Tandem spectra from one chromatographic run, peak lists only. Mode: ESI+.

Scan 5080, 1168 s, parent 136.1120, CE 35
(136.1121, 1000)|(121.0888, 18)

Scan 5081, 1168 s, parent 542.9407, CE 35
(518.5280, 80)|(446.8865, 103)|(418.2270, 79)|(314.9413, 76)|(301.9754, 161)|(291.9614, 171)|(273.9967, 91)|(250.9798, 281)|(214.1798, 1000)|(214.1670, 240)

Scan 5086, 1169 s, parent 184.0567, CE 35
(179.0240, 516)|(161.0407, 687)|(161.0132, 260)|(156.0078, 1000)|(155.0068, 406)|(137.9973, 868)|(136.0456, 332)|(135.0615, 419)|(118.0351, 364)|(117.0512, 380)

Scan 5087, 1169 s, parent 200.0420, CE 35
(200.0427, 140)|(194.9872, 416)|(177.0264, 1000)|(159.0157, 554)|(154.0101, 629)|(153.0096, 163)|(152.9745, 225)|(150.9763, 282)|(135.9998, 476)|(132.9660, 200)

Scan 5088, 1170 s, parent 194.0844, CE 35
(194.0845, 1000)|(171.0614, 114)|(149.0592, 38)|(141.0214, 36)|(135.0441, 500)|(123.0111, 227)|(72.0814, 700)|(71.0736, 79)|(59.0498, 34)|(58.0659, 131)

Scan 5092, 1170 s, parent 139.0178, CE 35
(134.0125, 182)|(116.0023, 245)|(97.9919, 163)|(97.9515, 81)|(80.9637, 79)|(56.9656, 1000)|(56.9009, 77)

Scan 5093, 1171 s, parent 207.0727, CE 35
(198.9708, 106)|(179.1751, 68)|(174.1314, 79)|(166.0461, 109)|(161.0407, 298)|(143.0301, 1000)|(118.0349, 198)|(100.0247, 292)

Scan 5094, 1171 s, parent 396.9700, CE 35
(370.8970, 341)|(326.8869, 250)|(304.9039, 261)|(239.0213, 620)|(234.0157, 561)|(226.9997, 302)|(216.0058, 1000)|(211.0005, 779)|(192.9897, 942)|(61.9945, 234)

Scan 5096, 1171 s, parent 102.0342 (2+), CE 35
(120.0237, 112)|(97.0081, 420)|(88.0237, 409)|(79.0185, 517)|(74.0971, 284)|(74.0608, 162)|(67.5106, 250)|(60.9585, 1000)|(58.0659, 114)|(56.9656, 455)

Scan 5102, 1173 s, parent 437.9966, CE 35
(310.0012, 146)|(280.8874, 125)|(274.9598, 793)|(259.2744, 153)|(217.2348, 1000)|(125.8694, 133)|(111.9150, 125)|(101.8855, 138)

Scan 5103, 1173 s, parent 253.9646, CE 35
(253.9651, 158)|(248.9468, 604)|(231.9098, 48)|(230.9486, 1000)|(215.8866, 75)|(215.8739, 390)|(212.9382, 897)|(132.8867, 48)

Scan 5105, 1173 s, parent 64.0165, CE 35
(64.0188, 1000)|(61.5547, 704)|(60.9485, 667)

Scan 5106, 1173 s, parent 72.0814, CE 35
(72.0814, 1000)|(57.0581, 41)|(55.0550, 138)

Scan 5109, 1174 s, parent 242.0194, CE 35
(237.0150, 340)|(219.0037, 485)|(218.9668, 437)|(213.9985, 873)|(212.9981, 192)|(212.0010, 68)|(210.9645, 69)|(195.9878, 1000)|(194.9870, 221)|(151.9775, 69)

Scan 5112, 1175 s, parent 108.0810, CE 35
(108.0811, 1000)|(63.9465, 19)|(55.0189, 20)|(51.0750, 26)

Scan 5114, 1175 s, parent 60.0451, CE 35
(60.0644, 515)|(60.0581, 180)|(60.0451, 1000)

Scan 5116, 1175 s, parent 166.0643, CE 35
(161.0407, 286)|(143.0483, 125)|(143.0301, 1000)|(120.0326, 389)|(120.0144, 295)|(118.0351, 417)|(102.0223, 525)|(100.0247, 828)|(84.0119, 109)|(82.0144, 240)

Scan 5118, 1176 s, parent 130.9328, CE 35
(130.9329, 1000)|(96.0727, 79)|(87.0923, 153)|(79.1034, 96)|(75.0560, 162)|(62.0165, 69)|(61.9801, 68)

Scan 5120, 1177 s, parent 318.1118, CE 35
(313.1063, 1000)|(295.0958, 717)|(290.0904, 708)|(288.0746, 171)|(272.0800, 175)|(272.0432, 130)|(270.0647, 153)|(254.0331, 223)|(248.0436, 387)|(230.0331, 177)

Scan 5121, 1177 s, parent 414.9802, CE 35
(301.9768, 402)|(292.9563, 378)|(274.9965, 615)|(251.9802, 1000)|(249.2604, 318)|(234.0166, 410)|(221.8391, 326)|(216.0051, 315)|(119.0857, 761)|(64.0941, 253)

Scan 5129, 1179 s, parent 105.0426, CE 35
(86.9027, 1000)

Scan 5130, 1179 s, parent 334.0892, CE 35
(331.1670, 46)|(329.0833, 91)|(311.0735, 137)|(306.0680, 773)|(304.0523, 93)|(288.0574, 1000)|(286.0421, 104)|(270.0481, 53)|(264.0212, 53)|(226.9835, 52)

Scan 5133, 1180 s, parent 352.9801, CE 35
(343.2939, 115)|(239.0217, 339)|(234.0158, 619)|(230.1575, 138)|(216.0053, 1000)|(210.9999, 814)|(192.9896, 958)|(125.8667, 109)|(56.9437, 105)|(50.9698, 123)

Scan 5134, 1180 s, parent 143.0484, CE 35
(137.9980, 289)|(136.0457, 472)|(120.0326, 363)|(120.0237, 1000)|(118.0352, 358)|(102.0223, 398)|(100.1124, 127)|(97.0080, 189)|(75.9517, 152)|(60.9585, 228)

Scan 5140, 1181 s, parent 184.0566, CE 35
(179.0239, 617)|(161.0408, 778)|(156.0078, 983)|(155.0069, 441)|(137.9974, 1000)|(136.9964, 372)|(136.0456, 366)|(135.0616, 441)|(118.0352, 375)|(117.0512, 503)

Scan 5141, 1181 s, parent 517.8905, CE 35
(276.0656, 451)|(266.9569, 1000)|(162.0698, 446)|(50.0713, 389)

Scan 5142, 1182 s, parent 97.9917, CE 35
(56.9655, 1000)

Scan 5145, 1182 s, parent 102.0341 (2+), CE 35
(97.0080, 387)|(88.0237, 375)|(79.0185, 717)|(76.5158, 147)|(74.0971, 316)|(74.0607, 145)|(67.5106, 263)|(60.9584, 1000)|(58.0658, 142)|(56.9656, 567)

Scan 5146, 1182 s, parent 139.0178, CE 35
(134.0125, 185)|(116.0022, 177)|(97.9918, 216)|(90.0009, 76)|(73.9457, 69)|(61.0310, 74)|(56.9656, 1000)|(50.0544, 82)

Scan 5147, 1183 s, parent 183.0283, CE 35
(183.0282, 31)|(178.0228, 505)|(160.0123, 316)|(155.0068, 1000)|(154.0103, 44)|(153.0094, 32)|(136.9963, 857)|(135.9996, 40)|(134.9989, 29)|(118.9860, 47)

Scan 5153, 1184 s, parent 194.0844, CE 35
(194.0846, 1000)|(171.0613, 111)|(148.0455, 38)|(147.0805, 42)|(141.0215, 60)|(135.0441, 472)|(123.0112, 204)|(72.0815, 715)|(71.0736, 62)|(58.0659, 115)

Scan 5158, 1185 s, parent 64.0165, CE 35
(60.0020, 909)|(59.1268, 1000)|(50.4122, 892)

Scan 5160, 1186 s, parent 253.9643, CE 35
(253.9644, 123)|(248.9468, 543)|(230.9487, 1000)|(212.9383, 849)|(127.0337, 42)

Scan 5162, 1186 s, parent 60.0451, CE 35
(60.0644, 506)|(60.0581, 168)|(60.0451, 1000)

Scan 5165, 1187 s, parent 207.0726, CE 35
(198.9711, 89)|(186.1248, 68)|(180.9609, 84)|(166.0459, 150)|(161.0408, 383)|(143.0302, 1000)|(120.0143, 107)|(118.0352, 266)|(100.0247, 324)|(96.0615, 76)

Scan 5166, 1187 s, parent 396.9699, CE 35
(370.8974, 287)|(344.3360, 261)|(326.8857, 312)|(305.9324, 257)|(234.0156, 466)|(227.0000, 298)|(216.1701, 258)|(216.0052, 848)|(210.9999, 781)|(192.9895, 1000)

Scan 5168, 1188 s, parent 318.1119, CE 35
(318.1120, 118)|(313.1065, 1000)|(295.0958, 740)|(290.0905, 728)|(288.0748, 173)|(272.0799, 197)|(272.0438, 147)|(270.0645, 187)|(254.0333, 193)|(248.0438, 400)

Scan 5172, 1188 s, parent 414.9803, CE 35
(344.8832, 335)|(251.9807, 1000)|(227.0032, 272)|(192.9904, 316)|(119.0858, 577)|(105.0713, 274)|(66.9957, 229)|(61.9450, 231)|(54.9798, 268)|(50.9104, 235)

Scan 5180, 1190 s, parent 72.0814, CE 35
(72.0815, 1000)|(57.0581, 51)|(55.0550, 140)

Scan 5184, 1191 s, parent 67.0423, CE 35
(67.0425, 1000)|(61.6171, 872)|(61.3146, 727)|(61.3127, 695)

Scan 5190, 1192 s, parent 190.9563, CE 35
(190.9563, 1000)|(163.1125, 46)|(117.9634, 34)|(76.0809, 41)|(64.0192, 38)

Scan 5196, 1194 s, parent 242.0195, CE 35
(242.0194, 85)|(237.0151, 388)|(219.0040, 517)|(218.9669, 343)|(218.0029, 71)|(213.9985, 956)|(212.9979, 269)|(195.9877, 1000)|(194.9872, 254)|(151.9774, 80)

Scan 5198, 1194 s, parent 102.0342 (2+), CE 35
(120.0238, 98)|(97.0081, 434)|(88.0237, 331)|(79.0185, 582)|(76.5158, 136)|(74.0971, 259)|(74.0607, 131)|(67.5106, 190)|(60.9584, 1000)|(56.9656, 503)

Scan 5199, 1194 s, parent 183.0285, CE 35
(183.0283, 38)|(178.0228, 496)|(160.0123, 303)|(155.0068, 1000)|(154.0102, 50)|(153.0094, 30)|(136.9964, 797)|(135.9998, 34)|(134.9988, 30)|(118.9861, 42)

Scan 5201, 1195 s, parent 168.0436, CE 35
(168.0435, 98)|(163.0382, 341)|(145.0277, 1000)|(143.0486, 53)|(140.0223, 150)|(125.0380, 59)|(122.0119, 307)|(120.0327, 650)|(102.0223, 795)|(84.0119, 85)

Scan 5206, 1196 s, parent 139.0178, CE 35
(134.0125, 94)|(116.0021, 273)|(97.9917, 179)|(56.9656, 1000)

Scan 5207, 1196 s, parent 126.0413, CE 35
(121.0359, 625)|(121.0150, 660)|(120.0326, 770)|(120.0143, 113)|(119.0357, 478)|(103.0257, 733)|(103.0194, 185)|(102.0223, 1000)|(101.0254, 634)|(85.0514, 118)

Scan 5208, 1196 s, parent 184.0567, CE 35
(179.0238, 489)|(161.0408, 727)|(161.0134, 359)|(156.0078, 1000)|(155.0068, 346)|(137.9973, 933)|(136.0455, 320)|(135.0615, 376)|(118.0352, 362)|(117.0512, 501)

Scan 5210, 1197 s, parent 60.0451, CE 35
(60.0645, 494)|(60.0582, 164)|(60.0452, 1000)

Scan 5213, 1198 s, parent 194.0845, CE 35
(194.0847, 1000)|(189.0720, 45)|(171.0614, 116)|(147.0801, 54)|(141.0217, 57)|(135.0441, 558)|(123.0113, 278)|(72.0815, 763)|(71.0737, 56)|(58.0659, 105)

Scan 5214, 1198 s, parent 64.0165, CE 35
(62.0887, 711)|(62.0589, 743)|(59.8299, 1000)|(57.3544, 850)|(56.0701, 774)|(54.0807, 772)|(50.4345, 823)

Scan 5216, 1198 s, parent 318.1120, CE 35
(313.1065, 1000)|(295.0959, 742)|(290.0905, 687)|(288.0751, 163)|(272.0799, 195)|(270.0647, 211)|(254.0329, 229)|(248.0437, 428)|(230.0332, 153)|(215.0697, 180)

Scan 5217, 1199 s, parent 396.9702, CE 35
(370.8978, 484)|(239.0217, 290)|(234.0164, 833)|(220.0885, 480)|(220.0755, 734)|(216.0055, 688)|(211.0002, 983)|(192.9898, 1000)|(78.0848, 267)|(71.9093, 241)

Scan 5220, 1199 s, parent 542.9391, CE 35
(530.4139, 472)|(446.8906, 486)|(328.3960, 436)|(319.0813, 446)|(291.9607, 765)|(250.9802, 1000)|(227.0160, 492)|(197.8417, 471)|(167.1522, 475)|(125.8520, 439)

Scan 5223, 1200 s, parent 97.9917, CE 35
(74.9760, 11)|(56.9655, 1000)

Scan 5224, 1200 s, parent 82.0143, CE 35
(82.0143, 57)|(80.0350, 243)|(77.0089, 56)|(72.8747, 16)|(71.0298, 1000)|(62.0245, 76)|(58.9985, 37)|(56.9655, 25)

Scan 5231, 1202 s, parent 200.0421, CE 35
(194.9867, 285)|(177.0265, 1000)|(176.0256, 121)|(159.0159, 470)|(154.0105, 589)|(150.9766, 218)|(135.9998, 484)|(134.9990, 129)|(132.9661, 134)|(117.9814, 104)

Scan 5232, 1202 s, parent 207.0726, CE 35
(166.0465, 82)|(161.0410, 311)|(143.0302, 1000)|(120.0145, 129)|(118.0354, 254)|(100.0248, 335)|(82.0147, 88)|(77.0252, 65)|(56.0720, 73)|(51.0710, 65)

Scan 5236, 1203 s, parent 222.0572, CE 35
(199.0415, 274)|(198.9704, 45)|(194.0363, 76)|(176.0255, 1000)|(175.9924, 57)|(166.0863, 31)|(158.0152, 73)|(134.9991, 29)|(107.0496, 28)|(58.0659, 40)

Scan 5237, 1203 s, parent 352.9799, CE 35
(326.8851, 143)|(239.0212, 339)|(234.0159, 504)|(219.2740, 226)|(219.2614, 236)|(216.0054, 941)|(210.9996, 638)|(192.9892, 1000)|(178.0793, 109)|(112.9868, 117)

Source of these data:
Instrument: Q Exactive
Sample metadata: material: standard mix of compounds in water; run type: standard; method: HILIC positive mode DDA; chromatography: HILIC; SeQuant ZIC- pHILIC (150 x 2.1mm,5um); sample source: Standards
Data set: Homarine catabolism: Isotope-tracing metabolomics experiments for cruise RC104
